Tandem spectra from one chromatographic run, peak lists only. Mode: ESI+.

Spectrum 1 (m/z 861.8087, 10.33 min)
561.485; 444 | 562.489; 809 | 563.500; 563 | 564.504; 1000 | 573.485; 49 | 574.487; 93 | 575.500; 240 | 576.503; 452 | 587.500; 220 | 588.504; 453 | 589.517; 83 | 590.519; 186 | 601.516; 371 | 602.520; 805 | 604.534; 79 | 844.742; 227

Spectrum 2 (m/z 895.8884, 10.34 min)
88.113; 1000 | 89.118; 446 | 561.486; 178 | 562.481; 450 | 563.499; 333 | 564.506; 584 | 575.499; 181 | 576.500; 139 | 578.515; 457 | 579.524; 219 | 588.494; 316 | 601.511; 180 | 602.519; 324 | 602.544; 135 | 794.627; 181 | 808.564; 256 | 808.591; 376 | 878.735; 250

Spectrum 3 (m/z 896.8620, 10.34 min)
311.238; 57 | 313.273; 73 | 549.484; 101 | 551.500; 1000 | 575.500; 137 | 597.479; 68 | 599.502; 147 | 601.515; 51 | 623.501; 522 | 625.519; 58 | 879.737; 237

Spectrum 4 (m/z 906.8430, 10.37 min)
102.129; 525 | 587.507; 46 | 589.515; 76 | 599.496; 31 | 601.526; 36 | 906.842; 1000

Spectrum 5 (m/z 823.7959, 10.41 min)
523.469; 368 | 524.472; 578 | 549.484; 538 | 550.488; 1000 | 551.501; 142 | 552.503; 303 | 577.514; 244 | 578.519; 573

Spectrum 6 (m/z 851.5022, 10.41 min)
549.483; 145 | 550.486; 474 | 551.492; 527 | 552.501; 331 | 553.505; 331 | 554.509; 41 | 575.500; 178 | 576.503; 697 | 577.505; 1000 | 578.514; 402 | 579.522; 286 | 580.525; 69 | 604.537; 74 | 605.537; 122 | 833.755; 43

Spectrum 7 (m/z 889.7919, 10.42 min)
59.063; 61 | 263.236; 14 | 265.251; 18 | 339.291; 20 | 573.488; 16 | 575.498; 115 | 577.074; 19 | 577.513; 112 | 578.525; 21 | 590.515; 22 | 591.514; 15 | 592.528; 23 | 601.514; 131 | 602.515; 17 | 603.530; 93 | 857.756; 16 | 872.764; 14 | 889.787; 1000

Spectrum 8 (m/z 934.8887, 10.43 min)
102.129; 1000 | 103.133; 252 | 589.523; 60 | 603.517; 46 | 857.736; 82

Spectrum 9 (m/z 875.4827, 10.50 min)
575.500; 975 | 576.503; 203 | 577.515; 852 | 578.518; 180 | 601.515; 1000 | 602.519; 221 | 603.530; 126 | 857.751; 100 | 858.755; 41

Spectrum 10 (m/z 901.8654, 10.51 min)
263.237; 48 | 339.289; 49 | 575.500; 67 | 576.504; 106 | 577.516; 129 | 578.519; 211 | 599.500; 163 | 600.504; 294 | 601.515; 761 | 602.518; 1000 | 603.531; 591 | 604.533; 780 | 606.549; 61 | 627.532; 148 | 628.535; 315 | 866.762; 97 | 884.772; 589 | 898.901; 64

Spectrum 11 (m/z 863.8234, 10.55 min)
562.487; 41 | 563.501; 568 | 564.504; 1000 | 565.516; 141 | 566.519; 280 | 575.500; 163 | 576.504; 312 | 577.515; 208 | 578.519; 412 | 589.516; 333 | 590.520; 680 | 591.532; 54 | 592.536; 125 | 603.530; 172 | 604.534; 419 | 846.755; 55

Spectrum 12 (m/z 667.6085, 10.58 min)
135.116; 69 | 162.138; 54 | 368.339; 50 | 369.347; 238 | 370.180; 51 | 370.349; 698 | 371.356; 1000 | 372.358; 353 | 570.471; 47 | 667.605; 667

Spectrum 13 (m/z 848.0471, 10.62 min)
547.462; 156 | 550.489; 470 | 551.496; 588 | 551.514; 78 | 573.478; 160 | 574.481; 1000 | 575.514; 320 | 576.510; 160 | 576.526; 240 | 601.516; 327 | 760.579; 736

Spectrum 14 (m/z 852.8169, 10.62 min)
551.498; 229 | 552.503; 547 | 553.505; 499 | 577.515; 272 | 578.519; 909 | 579.522; 1000

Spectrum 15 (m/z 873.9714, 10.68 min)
184.072; 111 | 252.274; 115 | 573.490; 173 | 574.493; 268 | 574.606; 133 | 575.501; 251 | 576.512; 1000 | 576.615; 156 | 578.510; 122 | 599.490; 77 | 600.510; 625 | 600.593; 124 | 602.528; 142 | 758.581; 179 | 786.598; 459 | 856.724; 127 | 856.841; 183 | 856.874; 106

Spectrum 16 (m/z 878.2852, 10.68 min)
575.499; 41 | 576.505; 74 | 577.516; 511 | 578.520; 1000 | 579.528; 41 | 580.532; 61 | 603.531; 286 | 604.536; 684

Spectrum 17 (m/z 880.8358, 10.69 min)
577.514; 193 | 578.518; 598 | 579.523; 934 | 580.523; 1000 | 581.527; 659 | 582.539; 43 | 603.536; 93 | 604.533; 312 | 605.537; 466 | 606.539; 743 | 607.548; 437 | 863.788; 47

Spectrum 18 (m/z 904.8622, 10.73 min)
575.504; 96 | 576.507; 40 | 577.511; 52 | 578.522; 41 | 579.526; 41 | 601.519; 108 | 602.519; 272 | 603.527; 578 | 604.537; 729 | 605.539; 1000 | 606.551; 265 | 607.555; 327 | 630.554; 76 | 631.556; 149 | 887.794; 118

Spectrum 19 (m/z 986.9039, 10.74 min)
88.113; 29 | 102.128; 205 | 986.903; 1000

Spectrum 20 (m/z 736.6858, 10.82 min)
88.077; 70 | 88.113; 1000 | 179.004; 57 | 194.994; 55 | 369.350; 158 | 431.274; 135 | 447.289; 84 | 449.295; 131 | 465.275; 41 | 683.552; 99 | 701.373; 59 | 701.573; 331 | 719.576; 504 | 736.683; 790

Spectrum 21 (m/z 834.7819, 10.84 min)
184.073; 192 | 345.207; 134 | 346.212; 97 | 370.356; 67 | 535.508; 133 | 537.519; 755 | 547.474; 141 | 549.483; 88 | 561.518; 1000 | 563.537; 194 | 575.490; 226 | 575.511; 96 | 577.513; 92 | 589.552; 80 | 651.533; 49 | 774.573; 577 | 817.751; 164 | 834.784; 795

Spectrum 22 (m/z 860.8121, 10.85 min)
561.521; 511 | 563.537; 1000 | 565.551; 96 | 573.490; 43 | 575.498; 216 | 587.534; 960 | 589.547; 253 | 601.516; 181 | 675.632; 49 | 759.564; 128 | 843.767; 283

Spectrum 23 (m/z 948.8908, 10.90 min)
59.064; 12 | 88.113; 174 | 100.114; 9 | 577.518; 34 | 603.531; 81 | 605.546; 93 | 607.561; 20 | 631.563; 41 | 931.902; 11 | 945.846; 8 | 948.883; 1000

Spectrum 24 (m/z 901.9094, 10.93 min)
550.477; 96 | 577.522; 147 | 578.538; 98 | 601.508; 488 | 601.535; 100 | 602.519; 1000 | 602.540; 111 | 602.622; 225 | 603.522; 398 | 603.566; 100 | 604.529; 606 | 604.568; 188 | 627.530; 51 | 628.521; 128 | 630.552; 77 | 814.641; 87 | 884.615; 182 | 884.793; 61

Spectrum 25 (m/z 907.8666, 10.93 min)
59.064; 82 | 577.518; 425 | 578.524; 652 | 580.526; 131 | 604.536; 158 | 605.540; 378 | 606.545; 562 | 607.551; 738 | 608.562; 1000 | 609.570; 73 | 632.557; 106 | 633.577; 315 | 633.607; 92 | 634.577; 825 | 635.597; 52 | 636.582; 62 | 890.814; 46 | 904.917; 99

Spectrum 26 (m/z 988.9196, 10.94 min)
88.113; 114 | 102.130; 144 | 338.340; 23 | 601.513; 40 | 603.532; 40 | 631.553; 72 | 631.583; 31 | 633.575; 31 | 643.604; 209 | 643.631; 47 | 648.516; 73 | 657.583; 42 | 691.607; 54 | 907.510; 50 | 971.742; 39 | 971.801; 90 | 971.829; 58 | 988.916; 1000

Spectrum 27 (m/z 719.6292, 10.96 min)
175.149; 40 | 233.229; 34 | 243.222; 60 | 287.275; 66 | 349.308; 41 | 369.347; 714 | 702.522; 59 | 719.626; 1000

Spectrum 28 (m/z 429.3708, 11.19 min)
102.128; 110 | 103.131; 28 | 163.108; 104 | 165.090; 411 | 205.115; 117 | 383.327; 159 | 429.365; 1000

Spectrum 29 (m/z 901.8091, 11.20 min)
165.089; 504 | 429.365; 93 | 429.379; 220 | 430.368; 104 | 430.389; 116 | 472.404; 195 | 473.417; 511 | 576.513; 107 | 601.505; 178 | 601.540; 110 | 602.527; 1000 | 603.524; 279 | 603.544; 137 | 604.537; 544 | 627.522; 84 | 814.612; 160 | 884.759; 383 | 898.914; 101

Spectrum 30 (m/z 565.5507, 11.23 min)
102.129; 85 | 362.221; 320 | 565.558; 1000

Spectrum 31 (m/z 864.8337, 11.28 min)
521.460; 71 | 549.484; 41 | 563.537; 125 | 565.553; 653 | 577.513; 188 | 591.565; 1000 | 593.574; 81 | 619.592; 129 | 619.610; 77 | 782.538; 49 | 847.795; 197 | 847.831; 71 | 864.829; 832

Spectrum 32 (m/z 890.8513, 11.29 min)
547.472; 40 | 575.509; 65 | 577.502; 47 | 589.555; 148 | 591.566; 650 | 593.585; 418 | 603.525; 89 | 603.543; 39 | 617.586; 579 | 619.584; 83 | 619.608; 42 | 645.608; 97 | 873.833; 142 | 888.023; 29 | 890.844; 1000

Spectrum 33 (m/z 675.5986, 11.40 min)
224.012; 18 | 305.161; 13 | 307.263; 27 | 341.984; 20 | 434.194; 37 | 562.088; 17 | 615.256; 36 | 658.441; 46 | 658.486; 123 | 675.598; 1000

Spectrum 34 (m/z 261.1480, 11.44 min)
98.976; 1000 | 99.979; 513 | 109.109; 131 | 116.984; 136 | 139.999; 359 | 140.011; 74 | 140.981; 187 | 141.002; 224 | 159.977; 159 | 160.001; 119 | 160.033; 119 | 177.043; 42 | 178.009; 84 | 201.067; 89 | 242.973; 147 | 244.148; 98

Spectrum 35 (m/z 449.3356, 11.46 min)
59.063; 1000 | 102.127; 65 | 181.012; 43 | 259.073; 52 | 359.014; 61 | 449.337; 902

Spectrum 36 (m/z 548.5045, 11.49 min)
85.106; 74 | 88.114; 73 | 102.128; 113 | 107.050; 196 | 149.060; 487 | 167.070; 247 | 291.193; 68 | 335.115; 102 | 345.211; 133 | 419.353; 956 | 451.364; 144 | 468.381; 298 | 468.399; 95 | 475.414; 1000 | 489.249; 150 | 507.271; 90 | 531.408; 699 | 531.463; 142

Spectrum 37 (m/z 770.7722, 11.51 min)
184.073; 93 | 447.489; 42 | 473.506; 152 | 475.521; 76 | 490.530; 55 | 569.600; 60 | 753.746; 905 | 770.772; 1000

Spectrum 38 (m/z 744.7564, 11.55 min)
111.119; 60 | 184.074; 323 | 279.232; 64 | 298.278; 52 | 347.362; 58 | 447.492; 339 | 464.516; 104 | 581.525; 44 | 603.530; 248 | 624.316; 54 | 726.594; 65 | 727.509; 97 | 727.554; 45 | 727.726; 1000 | 744.750; 903

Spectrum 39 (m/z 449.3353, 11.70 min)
58.893; 63 | 59.063; 1000 | 149.043; 52 | 333.303; 58 | 355.112; 40 | 388.892; 42 | 432.312; 44

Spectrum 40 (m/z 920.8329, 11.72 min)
367.333; 54 | 369.352; 135 | 621.555; 43 | 623.573; 1000 | 647.575; 164 | 647.629; 107 | 920.839; 791

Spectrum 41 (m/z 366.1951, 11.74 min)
88.114; 623 | 201.045; 157 | 264.012; 68 | 279.093; 1000 | 305.942; 73 | 306.017; 49 | 366.196; 177

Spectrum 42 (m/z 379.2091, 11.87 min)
136.991; 215 | 149.030; 182 | 172.945; 181 | 214.950; 657 | 214.960; 337 | 214.966; 169 | 232.969; 1000 | 256.965; 332 | 274.984; 229 | 275.009; 152 | 276.955; 153 | 276.971; 153 | 293.031; 157 | 296.987; 158 | 298.002; 159 | 300.886; 499 | 318.966; 246 | 319.020; 246

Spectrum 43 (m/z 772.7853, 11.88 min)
97.102; 46 | 184.073; 244 | 279.230; 81 | 298.278; 56 | 349.377; 52 | 475.521; 522 | 492.553; 120 | 517.494; 50 | 571.608; 66 | 643.637; 56 | 657.652; 50 | 707.480; 51 | 737.507; 54 | 755.761; 979 | 772.786; 1000

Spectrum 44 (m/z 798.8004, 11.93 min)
149.023; 215 | 167.035; 79 | 261.148; 58 | 279.161; 116 | 391.283; 1000 | 781.768; 154 | 798.802; 145

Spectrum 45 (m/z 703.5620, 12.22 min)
184.071; 79 | 195.097; 23 | 247.128; 45 | 317.204; 38 | 335.218; 72 | 355.063; 21 | 356.070; 23 | 371.097; 14 | 430.090; 31 | 445.123; 13 | 446.123; 15 | 563.451; 14 | 614.471; 40 | 615.466; 187 | 632.445; 12 | 632.474; 26 | 685.551; 132 | 703.562; 1000

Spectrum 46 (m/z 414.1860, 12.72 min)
88.114; 875 | 102.129; 165 | 266.029; 80 | 284.039; 193 | 301.135; 113 | 302.125; 85 | 302.146; 142 | 309.959; 86 | 353.901; 92 | 353.941; 1000

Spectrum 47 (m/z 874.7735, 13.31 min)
575.500; 356 | 577.514; 247 | 601.516; 301 | 603.537; 45 | 689.636; 215 | 787.608; 40 | 857.757; 33 | 874.779; 1000

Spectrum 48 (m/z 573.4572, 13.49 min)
59.063; 248 | 182.188; 106 | 183.192; 26 | 413.271; 53 | 415.268; 73 | 453.172; 56 | 513.172; 273 | 573.462; 1000

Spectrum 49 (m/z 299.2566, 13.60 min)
59.063; 75 | 96.952; 129 | 130.939; 755 | 153.013; 69 | 180.978; 74 | 187.001; 1000 | 243.063; 367 | 299.256; 43

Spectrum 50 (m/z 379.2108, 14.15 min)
132.988; 190 | 149.024; 469 | 154.931; 156 | 214.953; 1000 | 232.969; 443 | 256.964; 276 | 256.990; 176 | 257.004; 151 | 257.966; 126 | 258.944; 240 | 258.964; 593 | 275.000; 130 | 275.011; 195 | 276.968; 522 | 293.016; 161 | 300.886; 422 | 318.994; 168 | 361.126; 119

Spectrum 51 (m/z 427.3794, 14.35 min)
102.129; 624 | 104.993; 97 | 185.117; 495 | 262.982; 796 | 263.012; 205 | 323.023; 569 | 341.202; 234 | 344.986; 1000 | 355.868; 60 | 357.054; 179 | 367.119; 182 | 367.184; 61

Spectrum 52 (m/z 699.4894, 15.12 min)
120.966; 12 | 309.130; 15 | 579.533; 200 | 601.511; 277 | 699.489; 1000

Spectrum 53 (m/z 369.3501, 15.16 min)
164.953; 231 | 182.963; 94 | 192.959; 96 | 266.979; 1000 | 311.125; 57 | 327.069; 51 | 352.196; 50 | 369.350; 465

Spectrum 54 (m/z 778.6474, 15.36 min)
221.048; 110 | 237.043; 79 | 473.329; 129 | 491.337; 188 | 743.617; 1000 | 761.631; 259 | 778.651; 691

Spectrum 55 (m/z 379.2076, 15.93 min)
149.022; 412 | 154.933; 95 | 172.943; 81 | 198.957; 65 | 214.953; 1000 | 232.964; 491 | 256.960; 209 | 256.997; 98 | 258.968; 444 | 275.008; 254 | 300.881; 53 | 319.007; 219

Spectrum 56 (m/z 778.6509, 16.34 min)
221.049; 144 | 237.041; 99 | 253.041; 41 | 473.326; 159 | 479.300; 78 | 491.341; 183 | 725.602; 42 | 731.587; 49 | 743.194; 41 | 743.615; 1000 | 760.626; 44 | 761.624; 256 | 778.653; 683

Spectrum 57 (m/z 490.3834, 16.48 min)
100.114; 257 | 371.242; 1000 | 429.932; 95 | 490.383; 379

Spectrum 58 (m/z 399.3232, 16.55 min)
88.114; 19 | 128.952; 21 | 145.102; 18 | 173.095; 66 | 180.977; 28 | 199.072; 20 | 234.897; 27 | 256.965; 151 | 274.985; 25 | 299.160; 62 | 338.966; 422 | 339.150; 48 | 356.978; 64 | 381.312; 225 | 382.366; 23 | 399.322; 1000

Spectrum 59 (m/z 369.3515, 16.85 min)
161.133; 45 | 164.954; 224 | 182.965; 94 | 192.960; 95 | 266.979; 1000 | 311.132; 73 | 351.310; 46 | 369.351; 364

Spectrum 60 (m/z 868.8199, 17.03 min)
579.532; 183 | 580.535; 607 | 581.538; 653 | 868.817; 1000

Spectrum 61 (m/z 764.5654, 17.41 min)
102.128; 152 | 579.533; 155 | 579.569; 9 | 764.567; 1000

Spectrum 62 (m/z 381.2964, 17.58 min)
88.113; 50 | 102.128; 99 | 103.131; 61 | 174.942; 29 | 234.935; 34 | 260.955; 148 | 277.000; 24 | 278.857; 33 | 279.102; 33 | 280.095; 67 | 295.954; 59 | 298.945; 34 | 299.102; 30 | 320.950; 68 | 320.994; 31 | 339.024; 40 | 339.226; 27 | 381.296; 1000

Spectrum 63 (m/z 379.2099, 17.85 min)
128.957; 199 | 149.023; 1000 | 164.921; 150 | 214.949; 644 | 232.968; 491 | 256.890; 141 | 256.968; 188 | 258.868; 235 | 275.003; 388 | 288.991; 199 | 316.903; 156 | 318.899; 209 | 318.927; 261 | 318.974; 261 | 319.010; 366 | 360.880; 500 | 360.946; 167 | 379.212; 797

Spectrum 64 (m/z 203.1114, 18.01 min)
83.000; 541 | 101.009; 1000 | 119.019; 225 | 143.018; 318 | 143.056; 497 | 155.079; 49 | 161.030; 133 | 161.066; 244

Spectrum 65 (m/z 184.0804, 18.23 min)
83.001; 575 | 101.009; 1000 | 119.022; 309 | 124.024; 180 | 125.111; 109 | 142.035; 347 | 143.019; 174 | 143.057; 184 | 161.025; 164 | 161.071; 370 | 166.954; 84 | 184.082; 176

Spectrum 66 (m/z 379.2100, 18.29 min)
149.023; 78 | 154.932; 83 | 172.944; 170 | 190.954; 59 | 196.943; 69 | 214.954; 1000 | 232.964; 226 | 256.962; 174 | 256.995; 110 | 258.954; 175 | 274.977; 105 | 275.009; 94 | 276.979; 51 | 318.974; 54 | 318.996; 78

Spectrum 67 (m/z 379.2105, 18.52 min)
149.022; 79 | 154.933; 48 | 172.943; 125 | 196.943; 69 | 214.953; 1000 | 232.964; 213 | 256.965; 235 | 256.998; 91 | 258.957; 218 | 274.978; 83 | 275.011; 139 | 276.964; 126 | 318.969; 42

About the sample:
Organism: Homo sapiens
Study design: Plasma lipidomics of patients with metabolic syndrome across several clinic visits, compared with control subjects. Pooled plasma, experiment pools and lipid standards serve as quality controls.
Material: plasma
Clinical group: control
Study: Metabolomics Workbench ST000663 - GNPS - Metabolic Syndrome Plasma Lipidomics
